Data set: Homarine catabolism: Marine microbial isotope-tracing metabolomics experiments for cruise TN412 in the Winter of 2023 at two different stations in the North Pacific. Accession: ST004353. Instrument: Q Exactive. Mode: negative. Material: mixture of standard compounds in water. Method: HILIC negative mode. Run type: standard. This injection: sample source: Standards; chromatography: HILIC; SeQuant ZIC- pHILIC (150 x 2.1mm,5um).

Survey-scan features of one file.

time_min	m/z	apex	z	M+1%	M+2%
20.32	154.959	3.1e5	-	-	-
20.32	132.056	3.0e5	-	-	-
20.32	91.029	2.8e5	-	-	-
20.39	94.979	5.3e5	-	-	-
20.42	61.115	2.2e5	-	-	-
20.48	120.971	5.9e5	-	-	-
20.67	61.001	2.1e5	-	-	-
20.95	106.040	1.2e6	-	-	-
20.95	107.035	2.8e5	-	-	-
20.95	132.056	2.2e5	-	-	-
20.96	101.023	7.0e5	-	-	-
20.98	61.001	2.9e5	-	-	-
21.00	94.979	5.1e5	-	-	-
21.00	118.008	4.7e5	-	-	-
21.00	61.017	2.9e5	-	-	-
21.09	120.972	5.4e5	-	-	-
21.17	61.002	2.2e5	-	-	-
21.43	61.987	1.0e6	-	-	-
21.57	106.040	4.1e5	-	-	-
21.70	106.040	6.7e5	-	-	-
21.70	109.040	2.5e5	-	-	-
21.74	61.997	4.6e5	-	-	-
21.74	61.017	2.8e5	-	-	-
21.81	120.971	7.2e5	-	-	-
21.81	137.940	5.3e5	1	8	17
21.82	135.944	1.3e6	-	-	-
21.82	184.937	3.3e5	-	-	-
21.98	61.996	4.6e5	-	-	-
22.15	61.997	4.2e5	-	-	-
22.32	109.040	3.0e5	-	-	-
22.56	94.979	4.6e5	-	-	-
22.84	101.023	6.6e5	-	-	-
22.87	83.024	6.0e5	-	-	-
22.93	120.971	8.2e5	-	-	-
22.93	94.979	4.1e5	-	-	-
22.98	61.995	4.9e6	-	-	-
22.98	154.971	1.1e6	-	-	-
22.98	232.962	2.7e5	-	-	-
23.00	194.964	2.7e5	-	-	-
23.01	118.008	4.7e5	-	-	-
23.03	61.017	2.5e5	-	-	-
23.04	61.987	1.9e6	-	-	-
23.04	100.985	3.7e5	-	-	-
23.09	91.029	4.5e5	-	-	-
23.11	109.040	9.0e5	-	-	-
23.11	107.036	4.8e5	-	-	-
23.18	80.964	5.1e5	-	-	-
23.21	90.970	6.4e5	-	-	-
23.21	91.029	5.4e5	1	9	-
23.21	105.045	2.2e5	-	-	-
23.23	136.051	3.5e5	-	-	-
23.28	120.971	7.1e5	-	-	-
23.34	83.024	1.3e6	-	-	-
23.35	122.035	5.3e5	-	-	-
23.40	120.971	7.6e5	-	-	-
23.42	168.960	2.6e5	-	-	-
23.43	94.979	4.7e5	-	-	-
23.43	254.944	2.4e5	-	-	-
23.45	61.987	6.6e5	-	-	-
23.45	61.001	2.2e5	-	-	-
23.48	80.964	4.8e5	-	-	-
23.48	82.029	3.8e5	-	-	-
23.51	91.029	8.2e5	-	-	-
23.55	120.971	7.9e5	-	-	-
23.55	107.035	7.8e5	-	-	-
23.55	61.987	7.4e5	-	-	-
23.55	98.024	5.3e5	-	-	-
23.55	65.997	4.5e5	-	-	-
23.55	90.009	2.1e5	-	-	-
23.59	62.996	4.5e6	-	-	-
23.60	94.992	6.8e6	-	-	-
23.65	113.035	3.1e5	-	-	-
23.69	125.035	5.3e5	-	-	-
23.72	101.023	8.3e5	-	-	-
23.74	87.044	2.4e5	-	-	-
23.76	61.987	7.7e5	-	-	-
23.77	86.024	5.9e5	-	-	-
23.79	122.035	1.1e6	-	-	-
23.79	95.024	6.4e5	-	-	-
23.79	99.019	4.4e5	-	-	-
23.79	93.008	3.3e5	-	-	-
23.89	122.035	1.3e6	-	-	-
23.89	98.024	1.0e6	-	-	-
23.91	99.019	5.7e5	-	-	-
23.91	93.008	4.1e5	-	-	-
23.91	100.985	2.8e5	-	-	-
23.92	120.971	7.7e5	-	-	-
23.92	90.970	5.6e5	-	-	-
23.94	80.964	5.5e5	-	-	-
23.97	107.024	1.0e6	-	-	-
23.97	107.035	1.0e6	-	-	-
23.97	92.024	1.0e6	-	-	-
23.97	82.029	1.0e6	-	-	-
23.97	86.024	9.1e5	-	-	-
23.97	125.035	9.1e5	1	8	-
23.97	134.035	8.4e5	-	-	-
23.97	66.009	8.2e5	-	-	-
23.97	111.019	7.5e5	-	-	-
23.97	81.045	4.9e5	-	-	-
23.97	120.056	3.6e5	-	-	-
23.97	98.035	2.7e5	-	-	-
23.97	135.030	2.1e5	-	-	-
23.99	61.017	2.4e5	-	-	-
24.03	92.024	9.5e5	-	-	-
24.06	94.979	3.4e5	-	-	-
24.08	100.984	5.4e5	-	-	-
24.09	107.024	1.0e6	-	-	-
24.09	97.040	6.3e5	-	-	-
24.11	122.966	2.8e5	-	-	-
24.11	266.929	2.4e5	-	-	-
24.14	98.024	1.4e6	-	-	-
24.14	100.984	6.6e5	-	-	-
24.15	125.035	9.5e5	-	-	-
24.15	188.939	2.1e5	-	-	-
24.15	200.957	2.1e5	-	-	-
24.17	162.959	3.7e5	-	-	-
24.17	228.932	3.2e5	-	-	-
24.19	94.979	3.6e5	-	-	-
24.22	122.035	1.5e6	-	-	-
24.22	107.035	9.5e5	-	-	-
24.22	99.019	8.4e5	-	-	-
24.22	119.024	5.9e5	-	-	-
24.22	122.967	3.0e5	-	-	-
24.23	107.024	1.1e6	-	-	-
24.23	100.985	7.1e5	-	-	-
24.25	74.024	6.2e5	-	-	-
24.30	90.970	5.6e5	-	-	-
24.37	120.971	6.6e5	-	-	-
24.37	91.021	2.3e5	-	-	-
24.39	100.985	5.7e5	-	-	-
24.40	90.970	5.0e5	-	-	-
24.45	96.008	9.1e5	-	-	-
24.47	108.019	1.1e6	-	-	-
24.48	110.035	9.3e5	1	8	-
24.48	118.040	5.8e5	-	-	-
24.48	171.067	3.1e5	-	-	-
24.48	137.046	2.5e5	-	-	-
24.50	66.009	1.6e6	-	-	-
24.50	76.987	1.6e6	-	-	-
24.50	113.035	1.3e6	-	-	-
24.50	75.008	1.2e6	-	-	-
24.50	74.024	1.0e6	-	-	-
24.50	145.051	8.2e5	1	12	13
24.50	81.045	8.1e5	-	-	-
24.50	84.008	5.4e5	-	-	-
24.50	82.040	4.1e5	-	-	-
24.50	135.030	3.5e5	-	-	-
24.50	135.055	3.0e5	-	-	-
24.50	167.045	2.6e5	-	-	-
24.50	170.056	2.5e5	-	-	-
24.51	106.040	6.7e6	1	5	1
24.51	92.024	2.0e6	1	7	-
24.51	111.019	1.5e6	-	-	-
24.51	99.019	1.4e6	-	-	-
24.51	137.035	1.3e6	-	-	-
24.51	97.040	1.3e6	-	-	-
24.51	96.008	1.3e6	-	-	-
24.51	121.040	1.3e6	1	9	15
24.51	132.056	1.2e6	1	10	-
24.51	119.024	1.1e6	1	7	-
24.51	110.035	1.0e6	1	7	-
24.51	138.030	8.0e5	-	-	-
24.51	114.019	7.5e5	-	-	-
24.51	139.050	7.1e5	-	-	-
24.51	130.040	6.2e5	-	-	-
24.51	121.051	5.9e5	-	-	-
24.51	90.009	5.7e5	-	-	-
24.51	160.051	4.9e5	-	-	-
24.51	98.035	4.8e5	-	-	-
24.51	135.019	4.7e5	-	-	-
24.51	85.040	3.8e5	-	-	-
24.51	157.051	3.2e5	-	-	-
24.51	112.003	3.1e5	-	-	-
24.51	203.057	2.3e5	-	-	-
24.51	158.035	2.0e5	-	-	-
24.53	61.996	5.3e5	-	-	-
24.56	61.115	2.3e5	-	-	-
24.57	119.024	8.9e5	-	-	-
24.57	168.041	4.0e5	-	-	-
24.59	96.008	1.3e6	-	-	-
24.59	113.035	1.3e6	-	-	-
24.59	120.056	6.4e5	-	-	-
24.59	131.035	4.8e5	-	-	-
24.59	189.078	3.9e5	-	-	-
24.59	87.019	2.3e5	-	-	-
24.64	61.017	2.5e5	-	-	-
24.67	132.056	8.8e5	-	-	-
24.67	147.030	2.3e5	-	-	-
24.68	114.019	6.9e5	-	-	-
24.68	133.040	4.7e5	-	-	-
24.68	90.970	4.7e5	-	-	-
24.71	73.016	9.4e5	-	-	-
24.73	117.018	2.1e5	-	-	-
24.79	120.971	6.4e5	-	-	-
24.79	115.014	3.1e5	-	-	-
24.81	180.077	2.1e5	-	-	-
24.82	100.985	6.6e5	-	-	-
24.82	139.014	2.4e5	-	-	-
24.84	75.008	1.4e6	-	-	-
24.84	100.003	5.5e5	-	-	-
24.84	94.004	4.1e5	-	-	-
24.84	126.019	3.1e5	-	-	-
24.84	147.067	3.0e5	-	-	-
24.84	180.041	3.0e5	-	-	-
24.84	194.057	2.7e5	-	-	-
24.84	177.041	2.6e5	-	-	-
24.85	68.013	7.1e6	-	-	-
24.85	109.040	6.7e6	1	5	-
24.85	98.024	2.8e6	-	-	-
24.85	136.051	2.7e6	-	-	-
24.85	86.024	1.9e6	1	4	-
24.85	107.035	1.7e6	-	-	-
24.85	65.997	1.6e6	-	-	-
24.85	97.040	1.3e6	-	-	-
24.85	74.024	1.3e6	-	-	-
24.85	137.035	1.2e6	1	9	-
24.85	110.035	1.2e6	-	-	-
24.85	132.056	1.1e6	-	-	-
24.85	163.062	9.0e5	-	-	-
24.85	164.046	9.0e5	1	10	-
24.85	140.046	8.7e5	1	8	6
24.85	114.019	8.6e5	-	-	-
24.85	150.030	7.5e5	-	-	-
24.85	123.055	6.9e5	-	-	-
24.85	127.050	6.8e5	-	-	-
24.85	150.066	6.6e5	-	-	-
24.85	146.035	5.2e5	-	-	-
24.85	84.019	4.9e5	-	-	-
24.85	67.029	4.5e5	-	-	-
24.85	193.073	4.2e5	-	-	-
24.85	149.035	4.1e5	-	-	-
24.85	137.046	3.6e5	-	-	-
24.85	177.078	3.4e5	-	-	-
24.85	127.014	3.0e5	-	-	-
24.85	89.013	2.9e5	-	-	-
24.85	88.003	2.4e5	-	-	-
24.85	202.073	2.3e5	-	-	-
24.85	190.062	2.1e5	-	-	-
24.87	134.035	1.7e6	1	7	-
24.87	123.019	8.1e5	-	-	-
24.87	72.992	7.8e5	-	-	-
24.87	175.062	7.6e5	1	12	6
24.87	139.050	7.3e5	-	-	-
24.87	118.040	6.3e5	-	-	-
24.87	61.001	5.1e5	-	-	-
24.87	179.057	4.9e5	1	10	21
24.87	178.062	4.6e5	-	-	-
24.87	133.051	4.1e5	-	-	-
24.87	138.066	4.0e5	-	-	-
24.87	112.039	3.7e5	-	-	-
24.87	173.046	3.7e5	-	-	-
24.87	205.073	3.7e5	-	-	-
24.87	182.057	3.6e5	-	-	-
24.87	102.019	3.5e5	-	-	-
24.87	101.035	3.4e5	-	-	-
24.87	162.030	2.6e5	-	-	-
24.87	104.024	2.6e5	-	-	-
24.87	151.062	2.5e5	-	-	-
24.87	79.029	2.4e5	-	-	-
24.87	124.014	2.3e5	-	-	-
24.87	96.019	2.2e5	-	-	-
24.88	83.024	8.2e6	1	4	-
24.88	122.035	3.1e6	-	-	-
24.88	91.029	3.0e6	1	7	-
24.88	92.024	2.2e6	-	-	-
24.88	107.024	2.2e6	1	6	-
24.88	95.024	2.1e6	1	6	-
24.88	125.035	1.9e6	-	-	-
24.88	82.029	1.8e6	-	-	-
24.88	148.051	1.8e6	-	-	-
24.88	111.019	1.5e6	-	-	-
24.88	99.019	1.5e6	-	-	-
24.88	113.035	1.3e6	1	5	10
24.88	121.040	1.1e6	-	-	-
24.88	152.046	1.0e6	-	-	-
24.88	119.024	1.0e6	-	-	-
24.88	124.051	1.0e6	-	-	-
24.88	105.045	9.5e5	-	-	-
24.88	93.008	9.5e5	-	-	-
24.88	81.045	8.4e5	-	-	-
24.88	166.062	8.2e5	-	-	-
24.88	94.029	6.4e5	-	-	-
24.88	111.055	6.1e5	-	-	-
24.88	72.008	6.0e5	-	-	-
24.88	149.046	6.0e5	-	-	-
24.88	110.024	5.9e5	-	-	-
24.88	161.046	5.4e5	-	-	-
24.88	162.067	5.2e5	-	-	-
24.88	120.019	5.2e5	-	-	-
24.88	126.030	5.0e5	-	-	-
24.88	187.062	4.3e5	-	-	-
24.88	155.045	4.2e5	-	-	-
24.88	191.057	4.2e5	-	-	-
24.88	129.030	4.1e5	-	-	-
24.88	116.024	4.0e5	-	-	-
24.88	176.046	4.0e5	-	-	-
24.88	151.050	4.0e5	-	-	-
24.88	153.030	3.6e5	-	-	-
24.88	159.067	3.4e5	-	-	-
24.88	156.041	2.7e5	-	-	-
24.88	165.041	2.4e5	-	-	-
24.88	115.050	2.1e5	-	-	-
24.90	96.008	1.5e6	1	4	-
24.90	108.019	1.2e6	-	-	-
24.90	69.008	1.1e6	-	-	-
24.90	85.003	8.3e5	-	-	-
24.90	141.030	5.3e5	-	-	-
24.90	154.061	3.9e5	-	-	-
24.90	128.034	2.8e5	-	-	-
24.90	69.016	2.5e5	-	-	-
24.91	80.964	7.5e5	-	-	-
24.91	143.045	3.2e5	-	-	-
24.91	91.021	2.3e5	-	-	-
24.93	72.992	6.5e5	-	-	-
24.93	97.003	3.6e5	-	-	-
24.98	74.019	6.3e5	-	-	-
